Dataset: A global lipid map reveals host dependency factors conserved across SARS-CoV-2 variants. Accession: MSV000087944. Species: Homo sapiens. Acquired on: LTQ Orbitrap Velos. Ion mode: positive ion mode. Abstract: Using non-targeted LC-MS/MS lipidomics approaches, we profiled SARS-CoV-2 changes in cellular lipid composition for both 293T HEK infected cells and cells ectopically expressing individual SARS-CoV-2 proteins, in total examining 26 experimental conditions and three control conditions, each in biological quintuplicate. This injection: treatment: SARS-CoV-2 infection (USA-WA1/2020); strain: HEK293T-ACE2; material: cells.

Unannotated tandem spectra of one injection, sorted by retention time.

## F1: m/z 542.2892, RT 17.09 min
              peak_mz    Relative intensity
             256.1428                 0.042
             269.2983                 0.446
             274.1216                 0.031
             287.2247                 0.378
             327.2045                 0.040
             375.3450                 0.029
             419.0166                 0.030
             441.2522                 1.000
             524.3574                 0.090
             525.3737                 0.108

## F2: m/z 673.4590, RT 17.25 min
              peak_mz    Relative intensity
             270.1258                 0.307
             386.3462                 0.666
             459.3272                 1.000
             481.7570                 0.146
             575.4600                 0.248
             636.8270                 0.166
             642.3853                 0.179
             654.9091                 0.217
             655.7621                 0.820
             656.8554                 0.414

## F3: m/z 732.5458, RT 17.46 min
              peak_mz    Relative intensity
             183.9895                 1.000
             185.0123                 0.276
             185.9765                 0.136

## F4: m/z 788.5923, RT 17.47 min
              peak_mz    Relative intensity
             183.9869                 0.147
             524.3939                 0.038
             603.4913                 0.923
             608.5093                 0.029
             615.5656                 0.047
             647.4524                 1.000
             730.5398                 0.051
             770.2820                 0.027
             771.3910                 0.041
             776.8196                 0.039

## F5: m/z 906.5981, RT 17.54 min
              peak_mz    Relative intensity
             330.2318                 0.245
             575.4500                 0.163
             587.5162                 0.192
             605.6821                 0.238
             627.7222                 0.745
             628.6083                 0.596
             706.5638                 0.355
             848.5340                 0.211
             888.6505                 0.374
             897.0406                 1.000

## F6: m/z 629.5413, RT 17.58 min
              peak_mz    Relative intensity
             203.1440                 0.038
             204.1256                 0.029
             269.1740                 0.061
             270.1996                 0.071
             287.2685                 0.024
             341.3041                 0.809
             342.2985                 1.000
             343.2963                 0.269
             344.2266                 0.030
             396.3228                 0.027

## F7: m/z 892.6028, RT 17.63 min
              peak_mz    Relative intensity
             315.2865                 0.078
             316.0782                 0.706
             346.6809                 0.044
             577.6292                 1.000
             578.6968                 0.123
             733.6248                 0.158
             829.6630                 0.044
             834.7964                 0.055
             875.4904                 0.077
             885.1512                 0.103

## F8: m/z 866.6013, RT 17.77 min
              peak_mz    Relative intensity
             258.0275                 0.619
             352.2250                 0.199
             609.4481                 1.000
             681.6581                 0.284
             765.5127                 0.442
             779.5984                 0.201
             807.9668                 0.229
             808.5988                 0.269
             848.5497                 0.216
             855.8140                 0.166

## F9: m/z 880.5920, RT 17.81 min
              peak_mz    Relative intensity
             184.0759                 1.000
             570.4406                 0.062
             605.6865                 0.138
             606.4938                 0.083
             624.1993                 0.086
             768.5275                 0.073
             793.7693                 0.086
             820.4966                 0.271
             821.6694                 0.116
             862.8353                 0.080

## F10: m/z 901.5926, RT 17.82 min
              peak_mz    Relative intensity
             298.9890                 0.655
             319.1576                 0.586
             455.2195                 0.335
             459.3605                 0.338
             543.3519                 1.000
             547.3128                 0.349
             621.4136                 0.274
             627.6783                 0.387
             659.5187                 0.687
             677.5592                 0.289

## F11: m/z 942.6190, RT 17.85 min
              peak_mz    Relative intensity
             316.0340                 1.000
             574.2623                 0.062
             626.9097                 0.194
             627.5797                 0.724
             628.5143                 0.094
             674.5032                 0.075
             689.8177                 0.025
             782.4130                 0.023
             783.5988                 0.108
             910.7022                 0.042

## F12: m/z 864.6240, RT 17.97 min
              peak_mz    Relative intensity
             407.6793                 0.053
             564.4405                 0.053
             653.6536                 0.117
             678.9711                 0.164
             679.7722                 1.000
             682.5613                 0.066
             741.4465                 0.093
             743.5140                 0.053
             762.6569                 0.060
             806.6691                 0.305

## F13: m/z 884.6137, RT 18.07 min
              peak_mz    Relative intensity
             257.9524                 0.432
             279.9998                 0.065
             627.4800                 1.000
             628.5605                 0.171
             723.6224                 0.024
             747.4113                 0.023
             782.9214                 0.027
             783.5597                 0.139

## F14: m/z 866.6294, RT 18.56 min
              peak_mz    Relative intensity
             184.1515                 0.212
             614.5092                 0.167
             679.8132                 0.205
             680.7878                 0.188
             681.7156                 1.000
             723.9353                 0.206
             806.6171                 0.442
             807.5766                 0.291
             808.4745                 0.135
             828.6670                 0.140

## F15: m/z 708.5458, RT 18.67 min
              peak_mz    Relative intensity
             184.0741                 1.000
             185.0776                 0.268
             186.0784                 0.118

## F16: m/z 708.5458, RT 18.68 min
              peak_mz    Relative intensity
             184.0665                 1.000
             185.0298                 0.306
             186.0114                 0.125

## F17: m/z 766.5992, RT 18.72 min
              peak_mz    Relative intensity
             184.0213                 0.751
             583.5918                 0.059
             623.5402                 0.094
             624.7742                 0.185
             625.5756                 1.000
             661.7358                 0.043
             662.4208                 0.112
             707.4157                 0.149
             708.5833                 0.065
             728.6567                 0.049

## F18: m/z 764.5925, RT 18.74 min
              peak_mz    Relative intensity
             184.0308                 0.248
             524.4401                 0.021
             623.5036                 1.000
             624.1331                 0.044
             706.6612                 0.180

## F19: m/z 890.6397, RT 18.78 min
              peak_mz    Relative intensity
             198.2083                 0.034
             368.2644                 0.033
             503.6789                 0.030
             504.5649                 0.029
             624.3321                 0.029
             705.7513                 0.260
             706.5915                 0.481
             707.6138                 1.000
             804.7069                 0.061
             832.7486                 0.598

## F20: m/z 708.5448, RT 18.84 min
              peak_mz    Relative intensity
             184.0741                 1.000
             185.0777                 0.270
             186.0785                 0.118

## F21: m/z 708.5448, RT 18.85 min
              peak_mz    Relative intensity
             184.0568                 1.000
             185.0263                 0.338
             186.0301                 0.159

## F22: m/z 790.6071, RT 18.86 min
              peak_mz    Relative intensity
             183.9984                 0.598
             262.2471                 0.027
             524.3701                 0.050
             605.5979                 0.069
             610.6957                 0.096
             628.7317                 0.035
             649.5623                 1.000
             732.6169                 0.104

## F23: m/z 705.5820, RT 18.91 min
              peak_mz    Relative intensity
             183.9995                 1.000
             184.9995                 0.326
             186.0013                 0.135
             687.5793                 0.157

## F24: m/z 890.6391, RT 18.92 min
              peak_mz    Relative intensity
             342.3299                 0.055
             583.5757                 0.062
             584.6080                 0.073
             630.4199                 1.000
             705.5999                 0.278
             754.1516                 0.103
             829.0185                 0.188
             832.5765                 0.462
             846.6389                 0.229
             872.8591                 0.059

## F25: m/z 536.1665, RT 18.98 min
              peak_mz    Relative intensity
             149.0454                 0.424
             167.0561                 0.185
             221.0853                 0.089
             223.0645                 0.092
             239.0959                 0.076
             281.0521                 0.416
             299.0627                 1.000
             344.9776                 0.190
             359.0297                 0.168
             415.0381                 0.474

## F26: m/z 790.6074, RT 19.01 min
              peak_mz    Relative intensity
             184.0277                 1.000
             506.3405                 0.048
             524.3491                 0.084
             605.5676                 0.039
             649.5298                 0.287
             731.5875                 0.031
             732.5461                 0.526

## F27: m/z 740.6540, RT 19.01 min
              peak_mz    Relative intensity
             125.0003                 0.022
             184.0741                 1.000
             185.0777                 0.236
             186.0784                 0.101

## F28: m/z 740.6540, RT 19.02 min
              peak_mz    Relative intensity
             183.9862                 1.000
             184.9930                 0.229
             186.0140                 0.103
             599.5369                 0.030
             710.7455                 0.051
             722.0194                 0.045
             722.7575                 0.141

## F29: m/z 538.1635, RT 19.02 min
              peak_mz    Relative intensity
             149.0454                 0.607
             167.0561                 0.279
             281.0520                 0.332
             283.0497                 0.429
             299.0627                 0.757
             300.0635                 0.404
             301.0605                 1.000
             346.9752                 0.236
             361.0279                 0.226
             417.0366                 0.756

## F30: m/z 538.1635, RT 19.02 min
              peak_mz    Relative intensity
             281.0230                 0.118
             282.0427                 0.063
             283.0102                 0.150
             504.2840                 0.033
             505.0970                 0.409
             521.0231                 1.000
             521.6682                 0.021
